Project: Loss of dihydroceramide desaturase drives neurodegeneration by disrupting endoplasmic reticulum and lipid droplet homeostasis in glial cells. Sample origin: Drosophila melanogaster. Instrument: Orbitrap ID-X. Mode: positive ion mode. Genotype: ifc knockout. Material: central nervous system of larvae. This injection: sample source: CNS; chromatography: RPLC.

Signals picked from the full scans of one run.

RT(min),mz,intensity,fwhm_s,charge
11.92,708.415,2.3e6,5,1
11.92,666.368,2.0e6,5,1
11.92,722.431,1.8e6,6,1
11.92,638.337,5.0e5,6,1
11.92,621.311,4.3e5,5,1
11.92,694.400,3.8e5,5,1
11.93,848.528,3.0e5,6,1
12.03,540.426,1.2e6,6,1
12.03,338.342,3.0e5,9,1
12.09,756.481,3.8e5,7,1
12.53,782.497,3.8e5,6,1
12.64,824.528,7.1e5,6,1
12.66,702.213,1.5e6,5,1
12.66,730.245,5.4e5,6,1
12.82,732.481,3.9e5,7,1
12.87,702.507,3.5e5,7,1
13.03,850.544,7.9e5,6,1
13.03,934.640,7.4e5,5,1
13.03,962.671,6.3e5,5,1
13.15,728.522,3.6e5,10,-
13.22,758.497,4.8e5,7,1
13.31,850.544,7.3e5,6,1
13.43,754.538,1.6e6,8,1
13.55,876.559,1.4e6,6,1
13.56,678.507,4.5e5,8,1
13.57,686.475,3.8e5,6,1
13.73,740.546,4.0e5,6,1
13.73,698.499,4.3e5,5,1
13.74,784.512,2.5e6,7,1
13.74,806.494,3.3e5,7,1
13.83,712.491,1.2e6,6,1
13.84,704.522,7.9e6,8,1
13.86,726.504,4.0e5,8,-
13.88,517.392,7.4e5,6,1
13.88,562.450,4.4e5,7,1
13.89,604.497,4.6e5,5,1
13.95,549.488,6.4e5,6,1
13.95,831.499,4.5e5,6,1
13.95,854.575,3.5e5,6,1
13.97,826.544,1.7e6,6,1
13.97,809.517,6.3e5,6,-
13.97,724.514,4.9e5,5,1
13.97,766.561,4.1e5,6,1
14.10,950.465,3.3e5,7,-
14.11,928.484,6.5e5,6,1
14.12,730.538,5.0e7,8,1
14.12,752.520,2.5e6,6,1
14.12,788.591,4.7e5,6,1
14.12,1460.067,4.9e5,4,1
14.12,774.575,4.3e5,5,1
14.12,837.497,2.9e5,7,1
14.17,603.429,1.5e6,5,1
14.17,734.497,7.8e5,8,1
14.17,648.487,2.4e6,5,1
14.17,690.534,9.6e5,5,1
14.17,704.550,4.8e5,5,1
14.17,625.411,3.6e5,5,1
14.18,852.559,3.4e6,12,1
14.18,575.504,9.4e5,6,1
14.18,857.515,6.8e5,12,-
14.18,880.591,6.3e5,7,-
14.18,835.533,8.3e5,12,1
14.18,554.442,3.8e5,6,1
14.25,776.232,1.8e6,5,-
14.27,777.233,1.2e6,6,1
14.27,804.264,8.2e5,5,1
14.27,803.243,3.9e5,4,1
14.28,662.476,3.8e6,6,1
14.28,203.085,1.1e6,2,1
14.28,203.081,6.5e5,2,-
14.28,684.458,3.7e5,6,1
14.28,858.518,2.9e5,12,-
14.32,568.457,1.6e6,6,1
14.37,635.512,5.6e6,7,1
14.37,657.494,5.8e5,7,1
14.37,760.512,7.4e6,7,1
14.37,782.494,9.2e5,7,-
14.37,805.570,2.9e5,7,1
14.40,783.497,4.0e5,8,-
14.45,759.563,4.1e5,7,-
14.47,778.535,7.6e5,7,1
14.48,756.554,1.7e7,7,1
14.50,883.530,3.9e5,7,-
14.51,861.549,4.6e5,6,1
14.51,737.604,4.0e5,7,1
14.52,688.491,1.2e7,7,1
14.52,878.575,2.3e6,6,1
14.52,601.519,4.4e5,6,1
14.53,710.473,1.1e6,9,1
14.53,906.606,3.6e5,6,-
14.53,547.472,3.1e5,6,1
14.53,732.455,3.1e5,8,1
14.62,459.387,4.6e5,5,-
14.62,718.538,7.6e5,8,-
14.65,719.541,3.6e5,8,-
14.65,766.523,3.6e5,5,1
14.67,606.492,3.1e5,8,-
14.67,618.512,5.8e7,8,-
14.67,633.531,1.9e7,7,1
14.67,553.390,1.3e7,9,1
14.67,578.472,4.8e6,8,-
14.67,620.508,1.8e6,8,-
14.67,569.364,1.7e6,8,-
14.67,590.464,9.0e5,11,1
14.67,606.503,7.1e5,8,-
14.68,588.465,6.6e5,6,-
14.68,1099.763,6.3e5,5,1
14.68,751.335,3.4e5,8,-
14.68,615.360,3.0e5,5,1
14.69,531.408,2.1e8,6,1
14.69,576.465,8.1e7,8,1
14.69,632.528,4.6e7,8,-
14.69,619.516,2.2e7,8,1
14.69,1061.807,1.9e7,5,1
14.69,1083.789,1.2e7,5,1
14.69,604.497,9.2e6,8,1
14.69,575.445,5.4e6,10,1
14.69,1078.834,3.0e6,5,1
14.69,589.461,2.4e6,11,-
14.69,590.481,1.0e6,7,-
14.69,646.544,9.6e5,6,1
14.69,345.209,4.7e5,5,-
14.69,513.397,2.9e5,6,1
14.69,580.468,2.9e5,4,-
14.70,1106.865,8.9e6,6,1
14.70,634.524,1.3e6,7,-
14.70,570.367,5.6e5,9,1
14.70,579.475,5.6e5,8,-
14.70,555.385,5.0e5,8,1
14.70,1105.844,3.0e5,5,-
14.71,591.485,3.7e5,8,-
14.74,808.510,5.0e5,7,1
14.76,786.528,5.3e6,8,1
14.76,379.336,5.3e5,5,-
14.78,674.557,1.0e6,4,1
14.79,878.575,8.8e5,4,1
14.80,564.429,6.2e6,5,1
14.80,782.569,3.4e6,13,1
14.80,659.512,6.8e5,4,1
14.80,547.403,6.0e5,5,1
14.81,585.359,3.3e5,6,1
14.81,592.460,8.6e6,5,1
14.81,569.385,1.6e6,5,1
14.81,648.523,6.7e5,5,1
14.82,634.507,1.3e6,5,1
14.82,591.440,3.9e5,5,1
14.82,620.492,3.5e5,5,1
14.85,714.507,7.2e6,6,1
14.85,744.554,9.6e5,10,1
14.88,736.489,6.8e5,6,1
15.00,786.528,4.6e5,7,1
15.01,724.572,4.2e5,6,1
15.11,714.507,6.5e6,6,1
15.11,706.538,2.0e6,7,1
15.12,736.489,8.3e5,6,1
15.26,768.577,8.6e5,5,1
15.27,726.530,9.0e5,5,1
15.28,698.499,5.7e5,6,-
15.29,762.504,4.3e5,6,1
15.30,740.522,4.3e6,6,1
15.30,859.530,3.9e5,7,1
15.32,755.539,1.9e6,8,1
15.32,1464.098,1.1e6,4,1
15.32,790.606,1.0e6,6,-
15.32,837.548,5.2e5,6,1
15.32,577.519,5.1e5,7,1
15.32,839.513,4.7e5,10,1
15.32,882.606,3.3e5,7,1
15.32,952.481,3.1e5,10,-
15.33,732.553,7.7e7,7,1
15.33,854.575,1.6e6,7,1
15.33,770.509,3.4e5,7,-
15.33,822.523,3.2e5,9,-
15.34,819.658,4.4e5,6,1
15.34,833.674,3.3e5,6,1
15.35,754.535,4.2e6,8,-
15.35,776.591,1.3e6,6,1
15.35,930.499,5.6e5,9,1
15.35,791.610,5.6e5,6,-
15.36,680.546,6.7e5,6,1
15.43,590.481,5.5e5,6,1
15.44,545.424,5.9e5,6,1
15.44,632.528,3.9e5,6,1
15.45,661.528,3.5e5,6,1
15.49,664.491,8.1e5,6,-
15.49,603.535,4.7e5,6,1
15.49,885.546,4.1e5,7,1
15.51,665.495,3.2e5,6,1
15.52,762.528,2.7e6,9,1
15.52,880.591,2.5e6,6,1
15.52,761.578,2.5e6,8,1
15.52,802.606,1.7e6,7,-
15.52,863.564,6.3e5,6,1
15.52,956.515,5.7e5,10,-
15.52,908.622,4.6e5,6,1
15.52,1490.114,3.3e5,5,1
15.53,758.569,1.1e8,7,1
15.53,759.604,4.4e5,6,1
15.53,759.612,3.6e5,6,1
15.53,610.504,3.6e5,5,1
15.55,845.674,6.3e5,7,1
15.55,859.689,5.1e5,7,-
15.55,780.551,5.5e6,8,1
15.55,796.525,4.9e5,7,-
15.56,816.622,1.2e6,9,1
15.57,850.251,1.5e6,5,1
15.57,803.610,8.4e5,7,-
15.57,865.528,4.9e5,10,-
15.57,781.052,3.5e5,7,-
15.57,878.282,5.0e5,6,1
15.57,784.510,3.8e5,9,1
15.57,848.539,3.3e5,10,-
15.68,832.507,4.1e5,11,1
15.70,531.408,3.4e5,3,1
15.70,603.535,7.8e5,7,1
15.71,788.543,2.9e7,6,1
15.71,810.525,1.9e6,9,1
15.71,1478.042,1.1e6,6,-
15.71,833.601,9.0e5,7,1
15.71,1212.818,8.9e5,5,1
15.71,1448.068,4.6e5,5,1
15.71,1252.843,3.6e5,6,-
15.72,1238.843,3.6e6,6,1
15.73,1210.812,2.2e6,5,1
15.73,791.627,4.6e5,6,1
15.73,690.507,3.7e7,6,1
15.73,549.488,1.1e6,6,1
15.73,1479.046,9.8e5,5,1
15.73,1380.006,9.1e5,5,1
15.73,1237.824,7.5e5,6,-
15.73,746.569,5.7e5,7,1
15.73,1251.839,3.9e5,6,-
15.73,735.564,3.8e5,6,1
15.74,712.489,1.9e6,8,1
15.74,777.612,5.6e5,7,1
15.75,636.520,7.6e5,6,1
15.78,734.471,4.4e5,9,-
15.83,806.567,7.0e5,7,1
15.88,784.585,1.6e7,9,1
15.90,786.591,2.0e6,10,1
15.90,828.622,6.7e5,5,1
15.90,842.638,3.5e5,6,1
15.92,716.522,4.2e7,11,1
15.92,1432.037,1.5e6,5,1
15.92,575.503,9.2e5,11,1
15.92,803.627,6.7e5,12,1
15.92,817.643,6.2e5,12,1
15.92,738.504,2.8e6,14,1
15.92,1379.057,6.5e5,6,1
15.92,522.525,4.8e5,6,-
15.92,1454.018,4.8e5,11,1
15.94,663.543,1.2e7,6,1
15.95,685.526,9.8e5,7,1
16.00,746.569,1.8e6,8,1
16.02,700.528,4.1e5,6,-
16.05,760.486,7.5e5,15,1
16.06,914.468,3.1e5,15,-
16.15,726.588,4.2e5,5,1
16.18,772.585,7.5e5,7,1
16.20,742.538,1.4e7,7,1
16.20,764.520,1.9e6,7,1
16.20,786.502,6.8e5,7,1
16.21,620.525,5.0e5,6,1
16.22,592.494,4.2e5,6,1
16.23,492.454,3.8e5,50,-
16.24,702.588,1.0e6,6,1
16.24,724.570,4.9e5,6,1
16.24,548.517,3.8e5,39,-
16.28,534.501,5.6e5,38,1
16.28,512.504,8.1e5,6,1
16.32,752.603,4.2e5,5,1
16.37,704.522,1.1e6,7,1
16.45,742.538,4.6e6,6,1
16.45,734.569,1.7e6,7,1
16.45,765.523,3.0e5,6,1
16.47,764.520,6.5e5,6,-
16.51,682.562,5.3e5,5,1
16.55,730.538,8.7e5,6,1
16.55,882.606,3.2e5,6,1
16.60,867.544,6.6e5,8,1
16.61,760.584,7.3e7,7,1
16.61,782.566,5.4e6,7,1
16.61,804.622,1.4e6,5,1
16.61,847.689,5.0e5,6,1
16.61,958.530,4.8e5,8,1
16.61,850.554,3.9e5,8,1
16.61,861.705,3.4e5,6,-
16.61,761.620,3.1e5,5,-
16.62,818.638,1.0e6,6,1
16.62,676.527,9.7e5,6,1
16.62,798.540,4.4e5,6,1
16.63,783.068,4.4e5,6,-
16.64,784.573,5.8e5,7,-
16.65,924.269,1.2e6,5,1
16.66,952.301,4.2e5,5,1
16.66,951.280,4.1e5,5,1
16.68,708.577,5.8e5,5,1
16.77,786.643,3.5e5,3,1
16.78,790.559,2.8e6,7,1
16.78,830.638,9.1e5,5,1
16.78,812.541,5.4e5,7,1
16.78,810.589,4.0e5,7,-
16.78,844.654,7.9e5,6,1
16.79,550.629,1.3e6,13,1
16.80,786.600,4.9e7,7,1
16.80,808.582,3.3e6,7,1
16.80,692.522,7.8e5,6,1
16.80,893.560,4.2e5,8,1
16.80,984.546,3.2e5,7,1
16.80,873.705,2.9e5,6,1
16.81,1236.847,3.8e5,4,-
16.82,1194.817,2.5e6,5,1
16.82,1222.847,2.2e6,5,1
16.82,1221.828,6.4e5,5,-
16.83,1235.843,3.9e5,5,-
16.87,689.559,3.9e5,6,1
16.89,702.543,5.3e5,6,1
16.89,666.567,4.6e5,4,1
16.91,638.535,5.5e5,5,-
16.92,762.502,7.7e5,10,1
16.92,830.637,5.7e5,4,1
16.93,718.571,3.6e5,5,-
16.96,740.519,5.2e6,9,1
16.96,763.595,1.4e6,6,1
16.96,774.600,5.1e5,9,-
16.96,758.569,3.5e5,15,1
16.96,1447.558,2.9e5,4,2
16.97,718.537,1.0e8,7,1
16.97,1436.067,7.7e6,5,1
16.97,577.519,2.9e6,6,-
16.97,805.642,1.8e6,7,1
16.97,819.658,1.6e6,7,1
16.97,1458.048,1.5e6,6,1
16.97,756.493,3.9e5,8,1
16.97,762.574,3.6e5,6,1
16.97,719.571,3.3e5,7,-
16.98,1458.549,3.6e5,5,1
16.99,578.522,1.2e6,6,-
16.99,802.490,4.1e5,9,-
16.99,894.501,2.9e5,10,-
17.06,664.551,7.0e5,5,1
17.06,692.582,3.3e5,5,1
17.07,1462.083,1.1e6,5,1
17.11,744.553,7.5e7,6,1
17.11,766.535,4.6e6,9,1
17.11,1488.098,4.3e6,5,1
17.11,831.658,1.3e6,7,1
17.11,845.674,1.2e6,6,1
17.11,604.538,6.8e5,6,1
17.11,782.509,3.9e5,6,-
17.11,536.165,3.7e5,6,1
17.11,828.506,3.7e5,7,1
17.12,789.611,6.9e5,6,1
17.13,603.535,1.5e6,6,-
17.13,1491.107,6.1e5,5,-
17.14,768.542,5.3e5,9,-
17.14,788.590,3.1e5,6,-
17.18,788.517,8.1e5,11,1
17.29,728.558,1.3e7,6,1
17.29,691.575,4.0e6,6,1
17.29,750.540,1.6e6,6,1
17.29,772.522,5.7e5,7,1
17.29,713.557,5.0e5,6,1
17.35,622.540,3.5e5,5,1
17.35,594.509,3.3e5,5,1
17.51,648.556,3.1e5,6,1
17.51,625.480,3.7e5,5,1
17.51,620.525,3.4e5,6,1
17.52,730.619,3.3e5,6,1
17.55,732.554,6.1e5,7,1
17.57,998.288,8.3e5,5,1
17.57,1025.299,6.6e5,6,1
17.63,540.535,2.7e6,5,1
17.63,562.517,5.1e5,5,1
17.65,537.535,1.3e6,16,1
17.65,624.640,1.2e6,15,1
17.65,582.593,6.6e5,16,1
17.65,639.659,4.2e5,14,-
17.66,638.656,9.6e5,15,-
17.76,560.471,5.6e5,6,1
17.80,788.616,3.6e6,7,1
17.81,704.559,1.5e7,7,1
17.81,726.540,2.2e6,7,1
17.82,563.540,3.5e5,7,1
17.83,748.522,7.6e5,7,1
17.83,791.663,3.5e5,6,-
17.84,805.679,3.2e5,7,-
17.88,818.590,3.3e5,6,1
17.89,728.559,3.0e5,5,1
17.94,720.554,3.2e5,6,1
18.02,774.538,5.6e5,6,1
18.03,752.556,1.5e6,6,1
18.05,730.574,1.2e7,6,1
18.05,1476.135,3.0e5,5,1
18.09,746.569,2.1e7,6,1
18.09,1492.130,4.5e5,4,1
18.09,605.550,4.3e5,6,1
18.09,791.627,2.9e5,5,1
18.09,768.551,2.6e6,7,1
18.09,833.674,4.4e5,6,1
